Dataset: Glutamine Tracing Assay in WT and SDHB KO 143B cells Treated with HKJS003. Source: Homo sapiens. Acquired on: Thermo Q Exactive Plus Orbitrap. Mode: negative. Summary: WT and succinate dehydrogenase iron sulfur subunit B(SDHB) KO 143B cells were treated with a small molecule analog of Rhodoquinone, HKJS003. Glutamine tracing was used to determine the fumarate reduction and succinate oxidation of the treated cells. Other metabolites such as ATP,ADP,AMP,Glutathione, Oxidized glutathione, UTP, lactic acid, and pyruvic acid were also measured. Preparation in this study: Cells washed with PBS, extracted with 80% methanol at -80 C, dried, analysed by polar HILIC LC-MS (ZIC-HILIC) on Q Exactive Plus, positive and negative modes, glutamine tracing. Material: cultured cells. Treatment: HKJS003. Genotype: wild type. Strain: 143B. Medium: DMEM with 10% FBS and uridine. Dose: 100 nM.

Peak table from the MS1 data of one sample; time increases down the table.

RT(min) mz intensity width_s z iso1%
4.37 199.134 8.2e4 59 - -
4.40 277.018 2.5e5 10 1 13
4.40 221.104 2.1e5 20 - -
4.40 117.019 1.0e5 9 - -
4.40 103.998 8.8e4 107 - -
4.42 218.113 2.2e5 9 - -
4.42 110.975 2.1e5 16 - -
4.42 153.091 6.8e4 155 - -
4.45 262.067 1.9e5 26 - -
4.45 319.030 6.8e4 22 - -
4.45 344.025 6.2e4 19 - -
4.47 303.081 2.9e5 24 - -
4.47 256.059 9.6e4 20 - -
4.47 218.125 9.2e4 6 - -
4.47 461.194 7.7e4 10 - -
4.47 187.098 7.2e4 52 - -
4.47 180.989 7.1e4 77 - -
4.47 180.033 7.0e4 13 - -
4.49 155.071 7.2e4 14 - -
4.49 296.127 5.8e4 11 - -
4.52 244.100 1.7e5 17 - -
4.52 321.081 1.4e5 24 - -
4.52 400.055 1.2e5 22 1 16
4.52 444.204 9.0e4 16 - -
4.52 481.179 1.1e5 20 - -
4.54 445.200 3.5e5 15 1 23
4.54 138.030 2.4e5 44 - -
4.54 117.020 2.3e5 10 - -
4.54 204.088 2.3e5 33 - -
4.54 530.280 1.9e5 22 - -
4.54 147.030 1.9e5 20 - -
4.54 137.046 1.8e5 14 - -
4.54 154.061 1.2e5 19 - -
4.54 144.029 1.1e5 34 - -
4.54 180.041 9.5e4 14 - -
4.54 155.045 9.2e4 34 - -
4.54 172.051 9.2e4 10 - -
4.54 135.038 8.8e4 26 - -
4.54 282.111 8.0e4 11 - -
4.54 160.070 7.8e4 6 - -
4.54 170.072 7.2e4 7 - -
4.54 141.066 7.2e4 125 - -
4.54 137.071 7.0e4 29 - -
4.54 142.050 5.7e4 6 - -
4.54 227.068 5.7e4 17 - -
4.54 549.175 5.7e4 16 1 26
4.57 459.197 5.1e5 17 - -
4.57 198.078 4.9e5 36 - -
4.57 213.089 3.7e5 22 - -
4.57 158.046 3.1e5 22 - -
4.57 89.013 2.2e5 24 - -
4.57 219.101 2.2e5 22 - -
4.57 191.057 2.1e5 22 - -
4.57 156.056 2.0e5 33 - -
4.57 159.030 1.9e5 34 - -
4.57 169.051 1.8e5 22 - -
4.57 158.035 1.6e5 30 - -
4.57 199.062 1.5e5 36 - -
4.57 176.046 1.4e5 24 - -
4.57 178.062 1.3e5 66 - -
4.57 188.094 1.3e5 34 - -
4.57 185.046 1.2e5 36 - -
4.57 223.073 1.2e5 9 - -
4.57 266.116 1.1e5 6 - -
4.57 201.089 1.1e5 24 - -
4.57 176.057 1.1e5 34 - -
4.57 215.094 1.1e5 31 - -
4.57 264.101 1.0e5 5 - -
4.57 254.080 1.0e5 22 - -
4.57 187.073 1.0e5 33 - -
4.57 222.078 9.8e4 5 - -
4.57 149.035 9.6e4 24 - -
4.57 108.044 9.1e4 136 - -
4.57 106.036 9.0e4 6 - -
4.57 117.045 8.9e4 19 - -
4.57 108.032 8.8e4 37 - -
4.57 190.062 8.6e4 20 - -
4.57 217.073 8.4e4 14 - -
4.57 96.044 7.7e4 24 - -
4.57 189.041 7.5e4 23 - -
4.57 197.058 7.3e4 11 - -
4.57 238.085 7.1e4 8 - -
4.57 234.100 7.0e4 9 - -
4.57 214.110 6.4e4 22 - -
4.57 268.096 6.4e4 6 - -
4.57 122.054 6.3e4 7 - -
4.57 276.101 5.9e4 4 - -
4.57 187.081 5.9e4 10 - -
4.57 244.120 5.9e4 6 - -
4.57 195.067 5.9e4 13 - -
4.59 318.029 3.6e5 23 - -
4.59 544.296 1.9e5 20 - -
4.59 228.127 1.7e5 26 - -
4.59 106.048 1.0e5 9 - -
4.59 218.068 9.8e4 17 - -
4.59 392.069 9.6e4 23 - -
4.59 218.207 9.2e4 22 - -
4.59 558.311 9.0e4 23 - -
4.59 516.264 7.3e4 22 - -
4.59 93.045 7.0e4 27 - -
4.59 278.116 6.5e4 14 - -
4.59 192.077 6.1e4 11 - -
4.61 168.066 1.4e5 22 - -
4.61 100.998 1.2e5 6 - -
4.61 460.200 1.2e5 16 1 15
4.61 429.192 7.6e4 22 - -
4.61 309.113 7.2e4 22 - -
4.61 144.019 6.3e4 7 - -
4.61 139.014 6.3e4 7 - -
4.61 241.089 5.7e4 22 - -
4.64 76.003 4.2e5 17 - -
4.64 94.003 3.2e5 30 - -
4.64 82.953 2.8e5 14 - -
4.64 218.114 2.7e5 7 - -
4.64 115.014 1.8e5 14 - -
4.64 76.987 1.2e5 6 - -
4.64 135.011 1.1e5 24 - -
4.64 123.030 7.8e4 11 - -
4.64 103.034 6.9e4 34 - -
4.64 207.088 6.3e4 14 - -
4.66 164.115 9.6e4 149 - -
4.66 139.975 6.4e4 9 - -
4.69 251.079 1.1e5 11 - -
4.69 84.950 1.0e5 11 - -
4.69 196.072 8.7e4 24 - -
4.69 229.135 1.2e5 27 1 12
4.71 117.020 2.1e5 9 - -
4.71 132.039 1.4e5 7 - -
4.71 205.073 1.4e5 23 - -
4.71 232.084 1.2e5 3 - -
4.71 212.058 1.0e5 10 - -
4.71 160.070 7.4e4 10 - -
4.71 170.072 6.6e4 6 - -
4.71 238.073 6.3e4 4 - -
4.71 271.095 6.1e4 4 - -
4.71 254.105 5.9e4 7 - -
4.71 226.084 5.8e4 3 - -
4.73 130.050 3.7e5 21 - -
4.73 193.073 1.3e5 43 - -
4.73 147.055 9.1e4 24 - -
4.73 95.060 8.0e4 24 - -
4.73 173.118 7.2e4 14 - -
4.73 99.044 6.7e4 20 - -
4.73 131.047 5.7e4 6 - -
4.73 215.068 5.7e4 9 - -
4.76 148.007 7.8e4 14 - -
4.76 163.039 7.2e4 16 - -
4.76 218.087 7.0e4 7 - -
4.76 308.116 1.1e5 28 - -
4.78 168.024 7.9e4 11 - -
4.78 133.065 7.2e4 26 - -
4.78 213.149 6.3e4 7 - -
4.78 153.091 6.2e4 24 - -
4.78 131.043 6.1e4 11 - -
4.80 166.017 4.7e5 17 - -
4.80 76.987 1.4e5 11 - -
4.80 235.073 1.1e5 17 - -
4.80 405.165 6.9e4 10 1 20
4.80 88.003 6.4e4 9 - -
4.80 484.156 6.0e4 10 1 22
4.83 133.991 3.7e5 63 - -
4.85 101.060 4.0e5 50 - -
4.85 146.045 3.3e5 16 - -
4.85 164.077 1.5e5 9 - -
4.85 425.121 1.5e5 10 1 21
4.85 134.894 8.0e4 19 - -
4.85 96.044 6.8e4 21 - -
4.88 86.023 4.9e5 90 - -
4.88 216.088 4.0e5 31 - -
4.88 200.056 3.4e5 16 - -
4.88 134.071 2.8e5 34 - -
4.88 212.094 2.6e5 34 - -
4.88 196.062 2.0e5 34 - -
4.88 434.142 1.5e5 13 - -
4.88 255.100 1.3e5 11 1 10
4.88 199.073 1.3e5 11 - -
4.88 162.030 1.3e5 40 - -
4.88 172.070 1.3e5 27 - -
4.88 151.062 1.3e5 36 - -
4.88 180.066 1.3e5 13 - -
4.88 203.057 1.3e5 11 - -
4.88 158.054 1.1e5 11 - -
4.88 115.050 1.0e5 14 - -
4.88 212.057 1.0e5 7 - -
4.88 84.019 1.0e5 16 - -
4.88 97.003 1.0e5 34 - -
4.88 115.029 1.0e5 9 - -
4.88 72.008 9.7e4 36 - -
4.88 79.029 9.4e4 43 - -
4.88 94.040 9.3e4 16 - -
4.88 144.019 9.2e4 11 - -
4.88 126.019 8.6e4 46 - -
4.88 219.088 8.4e4 30 - -
4.88 123.030 8.0e4 11 - -
4.88 149.082 8.0e4 11 - -
4.88 109.003 7.7e4 10 - -
4.88 218.068 7.3e4 17 - -
4.88 119.035 7.3e4 24 - -
4.88 124.039 6.9e4 14 - -
4.88 174.041 6.5e4 7 - -
4.88 151.070 5.7e4 9 - -
4.88 351.133 2.2e5 15 - -
4.88 239.105 1.6e5 14 - -
4.88 251.105 9.8e4 10 - -
4.88 385.071 6.4e4 11 - -
4.88 481.195 5.9e4 14 1 23
4.90 172.062 5.1e5 33 - -
4.90 110.024 3.7e5 17 - -
4.90 155.035 2.5e5 10 - -
4.90 117.020 2.3e5 7 - -
4.90 228.089 2.1e5 11 - -
4.90 430.124 1.9e5 11 1 22
4.90 230.105 1.5e5 9 - -
4.90 176.082 1.5e5 30 - -
4.90 182.047 1.5e5 10 - -
4.90 224.094 1.4e5 10 - -
4.90 197.083 1.2e5 23 - -
4.90 252.100 1.2e5 11 - -
4.90 242.105 1.2e5 13 - -
4.90 153.030 1.1e5 40 - -
4.90 152.034 1.1e5 14 - -
4.90 170.046 1.1e5 33 - -
4.90 267.100 8.9e4 13 - -
4.90 256.085 8.9e4 7 - -
4.90 197.058 8.1e4 7 - -
4.90 271.095 7.2e4 7 - -
4.90 257.079 7.2e4 6 - -
4.90 239.069 6.7e4 7 - -
4.90 115.920 6.4e4 6 - -
4.90 285.111 6.3e4 6 - -
4.90 246.100 6.2e4 16 - -
4.90 229.073 6.1e4 9 - -
4.90 238.085 6.0e4 13 - -
4.90 254.105 5.9e4 11 - -
4.90 234.100 5.9e4 10 - -
4.90 460.158 5.8e4 14 - -
4.90 569.255 4.5e5 16 1 30
4.90 541.223 1.9e5 16 - -
4.90 425.014 5.9e4 19 - -
4.92 487.133 3.1e5 11 1 19
4.92 136.990 2.9e5 62 - -
4.92 583.271 2.6e5 16 1 35
4.92 165.068 1.8e5 13 - -
4.92 495.118 1.1e5 10 1 22
4.92 122.024 9.5e4 43 - -
4.92 180.077 9.4e4 33 - -
4.92 452.106 8.0e4 16 1 23
4.92 244.059 7.7e4 14 - -
4.92 180.989 6.3e4 21 - -
4.93 289.068 1.0e5 16 - -
4.93 227.105 8.9e4 18 - -
4.93 245.078 6.2e4 16 - -
4.93 617.186 5.9e4 13 1 29
4.95 225.089 2.8e5 13 - -
4.95 164.064 2.0e5 16 - -
4.95 204.064 1.7e5 17 - -
4.95 142.050 1.3e5 23 - -
4.95 308.063 1.1e5 14 - -
4.95 135.011 1.0e5 20 - -
4.95 140.034 8.6e4 19 - -
4.95 95.060 8.4e4 9 - -
4.95 187.098 7.4e4 14 - -
4.95 125.071 7.3e4 9 - -
4.95 140.071 7.0e4 26 - -
4.95 136.039 6.4e4 10 - -
4.95 113.060 6.3e4 16 - -
4.95 159.102 6.3e4 6 - -
4.97 265.044 3.4e5 19 1 14
4.97 103.039 1.6e5 53 - -
4.97 144.066 1.2e5 21 - -
4.97 127.075 8.5e4 36 - -
4.97 137.966 6.6e4 10 - -
4.97 117.928 6.4e4 30 - -
4.99 137.986 7.0e4 20 - -
4.99 180.033 6.0e4 20 - -
5.02 117.019 9.9e4 6 - -
5.02 168.049 5.9e4 6 - -
5.04 113.023 9.2e4 21 - -
5.04 305.037 8.3e4 16 - -
5.04 338.037 7.2e4 19 - -
5.09 249.049 1.3e5 14 - -
5.09 173.118 5.8e4 10 - -
5.11 117.019 2.5e5 13 - -
5.11 115.050 1.5e5 4 - -
5.11 180.077 1.1e5 4 - -
5.11 123.030 1.1e5 4 - -
5.11 154.061 9.6e4 6 - -
5.11 115.029 8.9e4 7 - -
5.11 109.003 8.7e4 4 - -
5.11 94.040 8.7e4 9 - -
5.11 117.045 8.5e4 7 - -
5.11 93.045 8.5e4 9 - -
5.11 137.071 8.2e4 7 - -
5.11 187.081 7.8e4 7 - -
5.11 106.044 7.3e4 6 - -
5.11 189.041 7.0e4 7 - -
5.11 160.070 6.9e4 7 - -
5.11 141.066 6.5e4 11 - -
5.11 92.032 6.4e4 13 - -
5.11 73.016 6.3e4 9 - -
5.11 139.014 6.3e4 6 - -
5.11 124.014 5.7e4 6 - -
5.14 160.061 3.9e5 20 - -
5.14 213.149 6.7e4 17 - -
5.14 341.080 6.0e4 10 - -
5.16 88.996 4.2e5 6 - -
5.16 89.050 2.7e5 12 - -
5.17 292.141 6.9e4 22 - -
5.19 91.039 2.8e5 16 - -
5.19 189.057 1.2e5 13 - -
5.19 228.932 8.7e4 9 - -
5.21 162.959 1.6e5 16 - -
5.21 74.992 8.0e4 16 - -
5.21 178.902 7.3e4 10 - -
5.21 155.045 7.3e4 33 - -
5.21 194.939 6.1e4 6 - -
5.23 116.927 4.8e5 14 - -
5.23 176.057 1.2e5 7 - -
5.23 92.033 1.2e5 6 - -
5.23 240.100 6.4e4 4 - -
5.24 287.990 7.3e4 13 - -
5.26 88.996 5.1e5 9 - -
5.26 288.986 3.2e5 13 - -
5.26 270.976 2.9e5 13 - -
5.26 89.029 2.6e5 13 - -
5.26 115.020 2.3e5 16 - -
5.26 192.998 1.8e5 16 - -
5.26 122.966 8.0e4 17 - -
5.26 139.975 7.0e4 23 - -
5.26 168.049 5.9e4 14 - -
5.26 221.012 1.6e5 10 - -
5.28 76.003 5.2e5 10 - -
5.28 94.003 5.1e5 6 - -
5.28 146.045 3.6e5 16 - -
5.28 138.030 2.9e5 20 - -
5.28 100.998 2.7e5 6 - -
5.28 89.014 2.6e5 17 - -
5.28 104.024 2.4e5 7 - -
5.28 109.003 2.3e5 6 - -
5.28 98.035 2.2e5 16 - -
5.28 118.004 2.1e5 6 - -
5.28 76.987 2.1e5 10 - -
5.28 97.003 1.9e5 4 - -
5.28 151.061 1.8e5 7 - -
5.28 239.105 1.7e5 4 - -
5.28 84.019 1.7e5 4 - -
5.28 162.030 1.7e5 21 - -
5.28 199.062 1.6e5 7 - -
5.28 137.046 1.6e5 9 - -
5.28 193.073 1.5e5 14 - -
5.28 177.041 1.5e5 14 - -
5.28 117.045 1.5e5 9 - -
5.28 79.029 1.5e5 4 - -
5.28 176.046 1.5e5 7 - -
5.28 108.032 1.4e5 7 - -
5.28 115.050 1.4e5 27 - -
5.28 172.051 1.3e5 6 - -
5.28 148.062 1.3e5 24 - -
5.28 226.110 1.3e5 3 - -
5.28 72.992 1.1e5 19 - -
5.28 174.041 1.0e5 7 - -
5.28 180.077 9.4e4 10 - -
5.28 126.019 8.9e4 30 - -
5.28 176.065 8.8e4 7 - -
5.28 269.979 8.6e4 14 - -
5.28 215.057 8.4e4 9 - -
5.28 217.073 8.3e4 13 - -
5.28 160.070 7.9e4 7 - -
5.28 238.085 7.2e4 21 - -
5.28 149.082 7.2e4 7 - -
5.28 214.110 6.7e4 7 - -
5.28 125.071 6.6e4 14 - -
5.28 234.100 6.3e4 10 - -
5.28 256.121 5.9e4 4 - -
5.31 89.050 4.5e5 11 - -
5.31 89.030 3.4e5 9 - -
5.31 134.046 3.0e5 10 - -
5.31 71.013 2.5e5 22 - -
5.31 89.032 1.9e5 17 - -
5.31 226.083 1.5e5 16 - -
5.31 169.086 8.3e4 17 - -
5.31 111.044 6.4e4 7 - -
5.31 103.034 6.2e4 7 - -
5.31 145.086 5.9e4 20 - -
5.31 220.101 5.7e4 4 - -
5.33 92.033 1.1e5 9 - -
5.33 152.001 9.0e4 19 - -
5.33 150.001 6.6e4 10 - -
5.33 248.057 6.2e4 9 - -
5.33 276.044 6.1e4 19 - -
5.33 410.162 5.8e4 21 - -
5.35 215.064 2.5e5 14 - -
5.35 130.081 1.8e5 9 - -
5.35 126.055 6.7e4 17 - -
5.38 219.077 2.8e5 17 - -
5.38 117.020 2.3e5 6 - -
5.38 170.079 1.5e5 14 - -
5.38 219.089 9.9e4 16 - -
5.38 158.054 8.8e4 6 - -
5.38 181.051 7.7e4 6 - -
